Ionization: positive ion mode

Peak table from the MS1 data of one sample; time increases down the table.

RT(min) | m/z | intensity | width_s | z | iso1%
10.00 | 241.889 | 2.6e1 | 7 | - | -
10.01 | 303.884 | 1.0e1 | 3 | - | -
10.02 | 139.990 | 2.7e1 | 4 | - | -
10.02 | 114.976 | 8.1e0 | 4 | - | -
10.03 | 117.959 | 7.1e0 | 6 | - | -
10.04 | 158.005 | 1.9e1 | 3 | - | -
10.04 | 100.012 | 1.1e1 | 6 | - | -
10.04 | 114.074 | 7.8e0 | 5 | - | -
10.04 | 101.507 | 6.1e0 | 4 | - | -
10.04 | 176.972 | 5.1e0 | 5 | - | -
10.04 | 138.987 | 5.1e0 | 4 | - | -
10.06 | 111.519 | 2.0e1 | 15 | - | -
10.06 | 163.992 | 9.1e0 | 3 | - | -
10.07 | 460.276 | 3.4e1 | 4 | - | -
10.07 | 112.962 | 1.4e1 | 4 | - | -
10.07 | 114.967 | 8.1e0 | 4 | - | -
10.08 | 128.955 | 4.2e1 | 15 | - | -
10.08 | 110.524 | 5.1e0 | 4 | - | -
10.09 | 241.892 | 2.0e1 | 8 | - | -
10.10 | 186.964 | 3.8e1 | 5 | - | -
10.10 | 140.961 | 1.8e1 | 6 | - | -
10.11 | 143.962 | 2.3e1 | 7 | - | -
10.11 | 140.997 | 1.3e1 | 5 | - | -
10.11 | 130.011 | 8.1e0 | 3 | - | -
10.11 | 125.964 | 7.1e0 | 4 | - | -
10.11 | 171.152 | 6.1e0 | 3 | - | -
10.12 | 138.981 | 6.1e0 | 7 | - | -
10.14 | 111.523 | 1.9e1 | 3 | - | -
10.15 | 165.991 | 1.1e1 | 4 | - | -
10.16 | 139.990 | 3.7e1 | 7 | - | -
10.16 | 155.003 | 3.4e1 | 12 | - | -
10.16 | 142.966 | 1.2e1 | 4 | - | -
10.16 | 135.121 | 1.7e1 | 2 | - | -
10.16 | 101.012 | 6.2e0 | 3 | - | -
10.17 | 346.300 | 3.5e1 | 4 | - | -
10.17 | 337.246 | 3.0e1 | 4 | - | -
10.17 | 112.517 | 1.6e1 | 10 | - | -
10.17 | 102.094 | 1.4e1 | 7 | - | -
10.17 | 293.219 | 1.2e1 | 4 | - | -
10.18 | 154.996 | 3.8e1 | 4 | - | -
10.18 | 113.017 | 1.2e1 | 16 | - | -
10.18 | 297.247 | 1.1e1 | 4 | - | -
10.19 | 360.318 | 2.2e1 | 5 | - | -
10.19 | 135.117 | 1.7e1 | 3 | - | -
10.19 | 114.075 | 6.1e0 | 6 | - | -
10.20 | 169.989 | 6.1e0 | 7 | - | -
10.21 | 111.521 | 2.0e1 | 14 | - | -
10.22 | 110.020 | 3.9e1 | 32 | - | -
10.22 | 115.967 | 1.9e1 | 8 | - | -
10.22 | 145.936 | 1.1e1 | 5 | - | -
10.22 | 110.524 | 6.1e0 | 8 | - | -
10.23 | 111.984 | 1.6e1 | 6 | - | -
10.23 | 112.962 | 1.4e1 | 9 | - | -
10.23 | 144.986 | 7.6e0 | 4 | - | -
10.24 | 149.954 | 8.1e0 | 6 | - | -
10.24 | 295.235 | 8.1e0 | 4 | - | -
10.25 | 199.178 | 6.1e0 | 5 | - | -
10.26 | 114.964 | 8.1e0 | 3 | - | -
10.27 | 102.090 | 1.4e1 | 7 | - | -
10.27 | 182.984 | 3.3e1 | 9 | - | -
10.27 | 112.523 | 1.3e1 | 4 | - | -
10.27 | 101.071 | 7.9e0 | 6 | - | -
10.28 | 139.989 | 2.9e1 | 4 | - | -
10.30 | 360.321 | 3.4e1 | 3 | - | -
10.30 | 337.239 | 1.7e1 | 9 | - | -
10.30 | 370.123 | 7.1e0 | 5 | - | -
10.31 | 366.650 | 3.7e1 | 3 | - | -
10.31 | 706.836 | 3.2e1 | 4 | - | -
10.31 | 143.957 | 2.0e1 | 7 | - | -
10.31 | 1042.516 | 1.3e1 | 4 | - | -
10.31 | 126.961 | 6.1e0 | 4 | - | -
10.32 | 186.959 | 3.6e1 | 6 | - | -
10.32 | 706.826 | 3.4e1 | 5 | - | -
10.32 | 569.242 | 2.6e1 | 5 | - | -
10.32 | 1043.520 | 1.8e1 | 5 | 2 | 106
10.32 | 1370.793 | 1.3e1 | 3 | 1 | 54
10.32 | 1406.658 | 1.3e1 | 2 | - | -
10.32 | 779.313 | 1.3e1 | 3 | - | -
10.32 | 117.963 | 9.1e0 | 3 | - | -
10.32 | 815.196 | 5.1e0 | 5 | - | -
10.32 | 568.244 | 2.9e1 | 4 | - | -
10.32 | 285.122 | 2.7e1 | 4 | - | -
10.32 | 569.255 | 2.6e1 | 5 | - | -
10.32 | 615.305 | 1.7e1 | 3 | - | -
10.32 | 365.658 | 1.6e1 | 4 | - | -
10.32 | 145.956 | 8.1e0 | 7 | - | -
10.32 | 774.292 | 5.1e0 | 3 | - | -
10.33 | 678.375 | 3.3e1 | 3 | - | -
10.33 | 286.125 | 1.0e1 | 4 | - | -
10.33 | 407.183 | 9.1e0 | 4 | - | -
10.33 | 741.253 | 8.1e0 | 5 | - | -
10.33 | 142.963 | 7.1e0 | 4 | - | -
10.33 | 633.296 | 6.1e0 | 6 | - | -
10.34 | 733.296 | 3.4e1 | 6 | - | -
10.34 | 366.656 | 2.9e1 | 6 | - | -
10.34 | 138.983 | 8.4e0 | 5 | - | -
10.36 | 186.966 | 3.3e1 | 6 | - | -
10.36 | 154.999 | 3.2e1 | 9 | - | -
10.37 | 113.016 | 1.7e1 | 2 | - | -
10.38 | 151.101 | 1.1e1 | 5 | - | -
10.38 | 153.992 | 7.1e0 | 4 | - | -
10.38 | 241.887 | 2.5e1 | 8 | - | -
10.38 | 376.306 | 1.7e1 | 4 | - | -
10.39 | 390.325 | 3.5e1 | 6 | - | -
10.39 | 100.012 | 1.4e1 | 14 | - | -
10.40 | 381.266 | 3.1e1 | 3 | - | -
10.40 | 184.991 | 2.2e1 | 8 | - | -
10.41 | 128.952 | 2.9e1 | 3 | - | -
10.42 | 102.036 | 5.1e0 | 3 | - | -
10.43 | 186.960 | 3.7e1 | 4 | - | -
10.43 | 115.964 | 2.4e1 | 13 | - | -
10.43 | 169.981 | 1.1e1 | 5 | - | -
10.43 | 140.955 | 8.1e0 | 5 | - | -
10.43 | 160.977 | 5.1e0 | 4 | - | -
10.44 | 102.093 | 1.4e1 | 7 | - | -
10.45 | 110.020 | 3.1e1 | 9 | - | -
10.45 | 140.996 | 1.5e1 | 4 | - | -
10.45 | 117.959 | 1.2e1 | 8 | - | -
10.45 | 145.961 | 1.1e1 | 6 | - | -
10.45 | 114.972 | 9.5e0 | 8 | - | -
10.45 | 101.509 | 8.1e0 | 7 | - | -
10.46 | 112.518 | 2.1e1 | 14 | - | -
10.47 | 412.209 | 9.1e0 | 4 | - | -
10.48 | 130.967 | 2.8e1 | 6 | - | -
10.48 | 181.128 | 1.1e1 | 3 | - | -
10.48 | 287.626 | 8.1e0 | 4 | - | -
10.49 | 286.620 | 7.1e0 | 8 | - | -
10.49 | 201.008 | 2.3e1 | 15 | - | -
10.49 | 145.933 | 1.1e1 | 4 | - | -
10.52 | 274.855 | 6.1e0 | 5 | - | -
10.52 | 102.033 | 6.1e0 | 5 | - | -
10.53 | 114.976 | 1.5e1 | 3 | - | -
10.53 | 159.967 | 1.3e1 | 5 | - | -
10.53 | 112.961 | 1.3e1 | 6 | - | -
10.54 | 186.965 | 4.2e1 | 5 | - | -
10.55 | 201.011 | 3.1e1 | 14 | - | -
10.57 | 141.002 | 1.2e1 | 8 | - | -
10.58 | 659.356 | 3.1e1 | 2 | - | -
10.58 | 733.288 | 2.3e1 | 3 | - | -
10.58 | 262.225 | 1.6e1 | 4 | - | -
10.58 | 704.826 | 1.2e1 | 5 | - | -
10.58 | 779.313 | 1.1e1 | 3 | - | -
10.58 | 114.972 | 8.1e0 | 4 | - | -
10.58 | 114.078 | 7.1e0 | 4 | - | -
10.59 | 705.332 | 3.8e1 | 3 | 2 | 61
10.59 | 366.148 | 2.8e1 | 5 | - | -
10.59 | 111.521 | 2.8e1 | 15 | - | -
10.59 | 243.211 | 1.6e1 | 3 | - | -
10.60 | 497.311 | 3.5e1 | 4 | - | -
10.60 | 139.992 | 3.2e1 | 4 | - | -
10.60 | 110.020 | 2.9e1 | 7 | - | -
10.60 | 704.345 | 2.7e1 | 6 | 2 | 63
10.60 | 706.325 | 2.3e1 | 4 | - | -
10.60 | 241.889 | 2.2e1 | 9 | - | -
10.60 | 358.159 | 1.5e1 | 3 | - | -
10.60 | 158.005 | 1.3e1 | 2 | - | -
10.60 | 286.124 | 1.1e1 | 6 | - | -
10.60 | 287.121 | 7.1e0 | 3 | - | -
10.60 | 102.130 | 5.8e0 | 4 | - | -
10.61 | 569.238 | 1.4e1 | 6 | - | -
10.61 | 355.281 | 1.3e1 | 5 | - | -
10.62 | 130.968 | 3.0e1 | 6 | - | -
10.62 | 285.121 | 1.5e1 | 3 | - | -
10.62 | 114.016 | 6.1e0 | 7 | - | -
10.62 | 171.146 | 5.1e0 | 8 | - | -
10.63 | 186.963 | 3.3e1 | 3 | - | -
10.64 | 102.035 | 5.1e0 | 5 | - | -
10.65 | 595.295 | 3.2e1 | 6 | - | -
10.65 | 577.280 | 2.6e1 | 3 | - | -
10.66 | 184.981 | 3.4e1 | 3 | - | -
10.66 | 101.068 | 8.1e0 | 5 | - | -
10.66 | 243.896 | 7.4e0 | 4 | - | -
10.67 | 201.014 | 2.6e1 | 4 | - | -
10.67 | 144.989 | 7.1e0 | 7 | - | -
10.68 | 111.519 | 2.1e1 | 3 | - | -
10.69 | 139.995 | 2.6e1 | 6 | - | -
10.69 | 165.989 | 1.0e1 | 3 | - | -
10.70 | 159.974 | 1.5e1 | 5 | - | -
10.71 | 130.967 | 2.6e1 | 3 | - | -
10.71 | 169.978 | 1.3e1 | 7 | - | -
10.71 | 258.907 | 8.1e0 | 4 | - | -
10.72 | 186.964 | 4.1e1 | 8 | - | -
10.72 | 335.255 | 1.2e1 | 3 | - | -
10.72 | 142.963 | 6.7e0 | 6 | - | -
10.73 | 125.978 | 8.1e0 | 3 | - | -
10.76 | 100.013 | 1.5e1 | 8 | - | -
10.76 | 412.213 | 8.5e0 | 5 | - | -
10.76 | 142.990 | 8.1e0 | 4 | - | -
10.76 | 137.968 | 6.1e0 | 5 | - | -
10.76 | 128.956 | 2.9e1 | 14 | - | -
10.76 | 112.954 | 9.1e0 | 3 | - | -
10.77 | 115.967 | 2.7e1 | 15 | - | -
10.77 | 159.969 | 1.2e1 | 4 | - | -
10.78 | 184.987 | 2.9e1 | 9 | - | -
10.79 | 161.968 | 5.1e0 | 5 | - | -
10.82 | 111.519 | 2.1e1 | 5 | - | -
10.82 | 114.970 | 8.6e0 | 5 | - | -
10.82 | 101.078 | 8.1e0 | 3 | - | -
10.84 | 139.989 | 3.9e1 | 7 | - | -
10.85 | 140.996 | 1.9e1 | 8 | - | -
